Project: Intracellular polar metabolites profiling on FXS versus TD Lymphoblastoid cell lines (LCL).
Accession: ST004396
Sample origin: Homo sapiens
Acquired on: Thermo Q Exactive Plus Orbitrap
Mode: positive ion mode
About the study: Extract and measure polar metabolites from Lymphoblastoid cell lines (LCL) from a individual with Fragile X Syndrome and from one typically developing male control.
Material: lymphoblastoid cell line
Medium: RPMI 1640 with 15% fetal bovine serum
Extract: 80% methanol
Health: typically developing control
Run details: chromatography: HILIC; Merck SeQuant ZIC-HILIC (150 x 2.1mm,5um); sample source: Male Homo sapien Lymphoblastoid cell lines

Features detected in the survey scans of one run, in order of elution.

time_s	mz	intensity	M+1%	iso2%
264	678.292	4.1e4	-	-
265	574.225	2.0e5	42	-
265	220.128	1.2e5	-	-
265	112.095	8.0e4	-	-
265	357.170	7.2e4	-	-
265	101.060	7.0e4	-	-
265	84.064	5.5e4	-	-
265	123.092	5.0e4	-	-
267	222.087	1.1e5	-	-
267	160.097	9.9e4	-	-
267	463.208	9.4e4	-	-
267	160.043	9.0e4	-	-
267	174.113	6.7e4	-	-
267	171.109	4.2e4	-	-
268	676.294	2.7e5	32	-
268	419.196	1.9e5	-	-
268	184.097	1.8e5	-	-
268	186.222	8.0e4	-	-
268	134.097	6.3e4	-	-
268	310.216	5.8e4	-	-
268	208.133	5.6e4	-	-
268	140.143	4.7e4	-	-
270	245.095	2.3e5	-	-
270	136.112	1.1e5	-	-
270	98.097	1.0e5	-	-
270	221.116	8.3e4	-	-
270	206.067	4.9e4	-	-
270	137.065	4.6e4	-	-
270	270.316	4.5e4	-	-
270	307.106	4.4e4	-	-
270	141.102	4.0e4	-	-
270	227.102	3.4e4	-	-
271	266.080	3.4e5	-	-
271	156.042	3.4e5	-	-
271	128.954	3.3e5	-	-
271	239.139	2.7e5	-	-
271	309.127	2.6e5	17	-
271	262.069	2.5e5	-	-
271	114.061	1.7e5	-	-
271	206.025	1.5e5	-	-
271	104.104	1.5e5	-	-
271	190.051	1.4e5	-	-
271	180.138	1.2e5	-	-
271	138.066	9.0e4	-	-
271	176.144	7.3e4	-	-
271	362.326	7.2e4	-	-
271	182.056	6.8e4	-	-
271	246.114	6.7e4	-	-
271	228.196	6.6e4	-	-
271	122.097	6.4e4	-	-
271	186.113	6.4e4	-	-
271	143.082	6.3e4	-	-
271	192.138	6.3e4	-	-
271	306.072	6.1e4	-	-
271	138.055	5.9e4	-	-
271	210.134	5.8e4	-	-
271	183.186	5.8e4	-	-
271	106.066	5.6e4	-	-
271	556.284	5.4e4	-	-
271	279.232	5.3e4	-	-
271	239.128	5.2e4	-	-
271	264.082	5.0e4	-	-
271	314.269	4.6e4	-	-
271	162.091	4.5e4	-	-
271	161.111	3.9e4	-	-
271	72.045	3.8e4	-	-
271	182.118	3.1e4	-	-
272	455.186	1.8e5	-	-
272	375.099	1.7e5	27	-
272	90.055	1.4e5	-	-
272	128.107	5.5e4	-	-
272	313.176	5.0e4	-	-
272	178.036	4.8e4	-	-
272	150.091	4.7e4	-	-
272	424.363	4.2e4	-	-
274	114.070	3.1e5	-	-
274	178.053	2.4e5	-	-
274	172.097	6.2e4	-	-
274	357.157	6.0e4	-	-
274	466.176	5.2e4	-	-
275	115.087	3.0e5	-	-
275	180.077	5.5e4	-	-
275	171.138	3.7e4	-	-
275	155.107	2.7e4	-	-
277	152.022	1.9e5	-	-
277	166.073	1.1e5	-	-
277	100.040	8.2e4	-	-
277	249.107	6.0e4	-	-
277	155.093	5.9e4	-	-
277	177.075	5.7e4	-	-
277	237.185	5.2e4	-	-
277	468.390	4.6e4	-	-
277	540.447	4.0e4	-	-
277	192.102	3.4e4	-	-
278	186.124	1.3e5	-	-
278	115.073	5.7e4	-	-
278	228.123	5.4e4	-	-
278	188.201	5.2e4	-	-
278	198.113	3.4e4	-	-
278	149.071	2.9e4	-	-
280	171.077	2.9e5	-	-
280	325.154	1.5e5	-	-
280	258.170	1.4e5	-	-
280	114.078	9.8e4	-	-
280	114.053	9.5e4	-	-
280	397.080	5.9e4	-	-
280	114.027	5.0e4	-	-
281	276.126	1.6e5	-	-
281	226.082	6.4e4	-	-
281	89.071	6.1e4	-	-
281	100.051	5.1e4	-	-
281	159.100	3.5e4	-	-
281	172.147	2.7e4	-	-
282	277.199	9.2e4	-	-
282	237.087	7.3e4	-	-
282	114.074	6.6e4	-	-
282	230.175	3.7e4	-	-
282	162.113	3.4e4	-	-
282	156.077	3.3e4	-	-
284	345.087	1.8e5	26	-
284	132.066	9.7e4	-	-
284	133.101	8.0e4	-	-
284	127.050	7.2e4	-	-
284	298.115	5.9e4	-	-
284	165.076	5.4e4	-	-
284	614.484	4.1e4	-	-
284	408.368	3.7e4	-	-
284	600.469	3.2e4	-	-
285	146.081	3.6e5	10	16
285	215.139	1.7e5	-	-
285	118.065	1.3e5	-	-
285	149.060	8.0e4	-	-
285	307.267	7.1e4	-	-
285	136.087	5.7e4	-	-
285	106.066	4.7e4	-	-
285	112.112	3.4e4	-	-
285	117.066	3.3e4	-	-
285	185.129	3.3e4	-	-
287	158.118	3.0e5	8	-
287	98.072	1.5e5	-	-
287	144.081	1.1e5	-	-
287	154.123	5.9e4	-	-
287	203.176	5.5e4	-	-
287	190.086	5.5e4	-	-
287	207.113	5.4e4	-	-
287	160.133	3.6e4	-	-
287	224.164	3.5e4	-	-
287	275.104	3.4e4	-	-
287	135.117	3.0e4	-	-
288	241.155	2.1e5	-	-
288	146.118	2.0e5	-	-
288	91.055	9.0e4	-	-
288	252.048	4.8e4	-	-
288	131.049	4.6e4	-	-
288	132.121	4.2e4	-	-
288	121.106	4.1e4	-	-
288	387.195	3.4e4	-	-
288	206.154	3.2e4	-	-
288	556.442	3.2e4	-	-
288	204.123	2.2e4	-	-
290	103.055	1.8e5	-	-
290	210.050	1.4e5	-	-
290	156.066	1.2e5	-	-
290	174.076	5.7e4	-	-
290	256.175	5.0e4	-	-
290	234.185	4.7e4	-	-
290	105.954	4.4e4	-	-
290	105.066	3.6e4	-	-
290	186.149	3.3e4	-	-
290	284.295	3.2e4	-	-
290	168.102	3.1e4	-	-
290	155.082	3.0e4	-	-
291	229.155	1.6e5	-	-
291	255.097	7.9e4	-	-
291	168.066	4.0e4	-	-
291	206.067	3.8e4	-	-
291	195.138	3.2e4	-	-
291	176.092	3.1e4	-	-
291	96.064	2.9e4	-	-
291	322.259	2.6e4	-	-
293	117.103	1.8e5	-	-
293	103.956	1.1e5	-	-
293	236.073	8.2e4	-	-
293	305.157	4.4e4	-	-
293	213.139	4.1e4	-	-
293	217.159	4.0e4	-	-
293	224.157	3.3e4	-	-
293	424.363	3.1e4	-	-
293	270.315	3.0e4	-	-
294	342.337	5.5e4	-	-
294	126.066	5.4e4	-	-
294	160.902	3.9e4	-	-
294	205.064	3.9e4	-	-
294	87.056	3.6e4	-	-
296	144.066	9.8e4	-	-
296	326.198	8.1e4	-	-
296	194.154	3.2e4	-	-
296	174.113	3.1e4	-	-
297	104.104	7.5e4	-	-
297	234.918	4.5e4	-	-
297	377.229	3.7e4	-	-
297	256.059	2.8e4	-	-
297	212.149	2.5e4	-	-
297	302.196	2.3e4	-	-
298	208.064	1.1e5	-	-
298	147.113	7.8e4	-	-
298	294.155	5.9e4	-	-
298	281.140	5.8e4	-	-
298	570.458	5.6e4	-	-
298	119.126	4.5e4	-	-
298	303.122	4.0e4	-	-
298	139.087	3.9e4	-	-
298	185.111	3.8e4	-	-
298	216.158	3.6e4	-	-
298	106.112	3.5e4	-	-
298	164.930	3.4e4	-	-
298	274.910	3.1e4	-	-
298	120.973	2.9e4	-	-
298	215.223	2.9e4	-	-
298	304.212	2.4e4	-	-
298	295.227	2.2e4	-	-
300	129.102	2.5e5	-	-
300	129.139	1.7e5	-	-
300	144.928	1.5e5	-	-
300	159.028	1.2e5	-	-
300	70.066	8.8e4	-	-
300	139.098	8.1e4	-	-
300	173.079	4.7e4	-	-
300	154.134	4.2e4	-	-
300	154.098	4.0e4	-	-
300	203.139	4.0e4	-	-
300	212.033	3.8e4	-	-
300	188.092	3.7e4	-	-
300	141.102	3.7e4	-	-
300	152.082	3.5e4	-	-
300	126.103	3.4e4	-	-
300	309.184	3.2e4	-	-
300	159.157	2.8e4	-	-
300	117.066	2.8e4	-	-
300	221.074	2.7e4	-	-
300	162.091	2.6e4	-	-
300	166.975	2.5e4	-	-
301	263.110	4.6e4	-	-
301	128.144	4.1e4	-	-
301	115.095	3.0e4	-	-
301	187.144	2.9e4	-	-
301	238.180	2.7e4	-	-
303	88.079	7.6e4	-	-
303	266.054	6.5e4	-	-
303	89.073	5.7e4	-	-
303	461.167	5.4e4	-	-
303	182.103	4.5e4	-	-
303	296.052	3.3e4	-	-
303	105.070	3.1e4	-	-
303	168.150	2.8e4	-	-
303	224.165	2.3e4	-	-
304	250.080	2.2e5	-	-
304	206.040	3.8e4	-	-
304	133.076	3.4e4	-	-
304	134.118	2.9e4	-	-
304	175.002	2.8e4	-	-
306	164.038	1.4e5	-	-
306	186.944	4.8e4	-	-
306	168.946	4.6e4	-	-
306	120.066	3.6e4	-	-
306	135.117	2.6e4	-	-
306	312.238	2.6e4	-	-
307	175.148	3.1e4	-	-
307	122.007	2.9e4	-	-
307	165.102	2.8e4	-	-
309	156.991	2.5e5	-	-
309	178.086	1.7e5	-	-
309	158.986	9.6e4	-	-
309	184.133	3.8e4	-	-
309	149.071	3.8e4	-	-
309	140.071	3.2e4	-	-
309	242.175	3.2e4	-	-
309	226.180	2.7e4	-	-
310	228.098	2.3e5	-	-
310	203.103	1.8e5	-	-
310	146.027	8.8e4	-	-
310	156.077	4.6e4	-	-
310	284.295	3.1e4	-	-
310	236.149	2.9e4	-	-
310	105.045	2.6e4	-	-
310	182.118	2.4e4	-	-
310	100.022	2.3e4	-	-
312	445.164	8.6e4	-	-
312	262.165	8.3e4	-	-
312	216.058	8.0e4	-	-
312	186.076	5.3e4	-	-
312	235.090	4.0e4	-	-
312	273.167	3.0e4	-	-
312	217.118	2.4e4	-	-
313	117.139	3.5e5	-	-
313	209.092	4.6e4	-	-
313	173.165	4.1e4	-	-
313	186.149	3.7e4	-	-
313	126.128	3.2e4	-	-
313	161.133	3.0e4	-	-
313	157.061	2.8e4	-	-
313	223.181	2.4e4	-	-
314	132.098	9.2e4	-	-
314	183.113	8.7e4	-	-
314	198.060	7.3e4	-	-
314	150.078	3.3e4	-	-
314	279.102	3.2e4	-	-
314	348.174	3.1e4	-	-
314	229.101	2.8e4	-	-
314	285.181	2.2e4	-	-
316	144.102	3.1e5	8	-
316	176.066	1.4e5	-	-
316	132.097	1.2e5	-	-
316	236.124	4.5e4	-	-
316	132.087	4.3e4	-	-
316	188.006	4.3e4	-	-
316	200.176	4.0e4	-	-
316	233.915	3.8e4	-	-
316	226.123	3.8e4	-	-
316	122.060	3.3e4	-	-
316	188.128	3.2e4	-	-
317	104.111	7.3e4	-	-
317	132.106	6.6e4	-	-
317	314.269	4.3e4	-	-
317	245.149	4.0e4	-	-
317	261.043	3.9e4	-	-
317	137.071	3.6e4	-	-
317	160.116	3.3e4	-	-
317	106.112	3.1e4	-	-
317	158.165	2.9e4	-	-
317	213.196	2.5e4	-	-
319	163.054	6.5e4	-	-
319	734.569	3.3e4	-	-
319	168.150	3.0e4	-	-
320	124.087	2.0e5	-	-
320	284.197	1.7e5	-	-
320	158.081	1.7e5	-	-
320	319.055	1.0e5	-	-
320	388.342	9.6e4	-	-
320	193.159	5.7e4	-	-
320	212.085	5.5e4	-	-
320	210.124	3.5e4	-	-
320	235.169	3.5e4	-	-
320	147.055	3.2e4	-	-
320	174.076	3.1e4	-	-
320	269.124	2.8e4	-	-
322	107.967	2.4e5	-	-
322	168.077	1.9e5	-	-
322	428.276	9.9e4	-	-
322	262.111	6.8e4	-	-
322	98.061	4.5e4	-	-
322	107.086	3.8e4	-	-
322	183.186	3.4e4	-	-
322	182.165	3.3e4	-	-
322	117.066	3.1e4	-	-
323	148.994	6.7e4	-	-
323	97.040	5.4e4	-	-
323	202.119	4.4e4	-	-
323	404.032	4.1e4	-	-
323	159.157	3.0e4	-	-
325	264.155	1.5e5	-	-
325	186.087	1.2e5	-	-
325	151.144	7.4e4	-	-
325	169.097	6.5e4	-	-
325	169.122	5.8e4	-	-
325	192.945	5.1e4	-	-
325	436.342	4.7e4	-	-
325	154.134	4.2e4	-	-
325	257.153	4.0e4	-	-
325	151.087	3.0e4	-	-
325	222.149	2.7e4	-	-
326	198.087	1.2e5	-	-
326	162.149	1.1e5	-	-
326	306.227	9.9e4	-	-
326	205.120	6.7e4	-	-
326	227.139	6.4e4	-	-
326	200.049	3.5e4	-	-
326	152.082	3.2e4	-	-
326	285.181	2.9e4	-	-
326	196.126	2.8e4	-	-
327	95.061	3.4e5	-	-
327	258.991	1.5e5	-	-
327	204.136	5.5e4	-	-
327	410.016	3.2e4	-	-
327	155.082	3.2e4	-	-
327	175.108	3.1e4	-	-
327	312.238	2.2e4	-	-
329	115.087	1.5e5	-	-
329	184.061	1.3e5	-	-
329	202.071	9.1e4	-	-
329	257.053	6.2e4	-	-
329	106.053	3.4e4	-	-
330	145.050	6.8e4	-	-
330	201.087	6.0e4	-	-
330	228.123	4.5e4	-	-
332	269.088	1.8e5	-	-
332	227.103	9.0e4	-	-
332	155.118	4.9e4	-	-
332	138.091	3.9e4	-	-
333	84.045	2.8e5	-	-
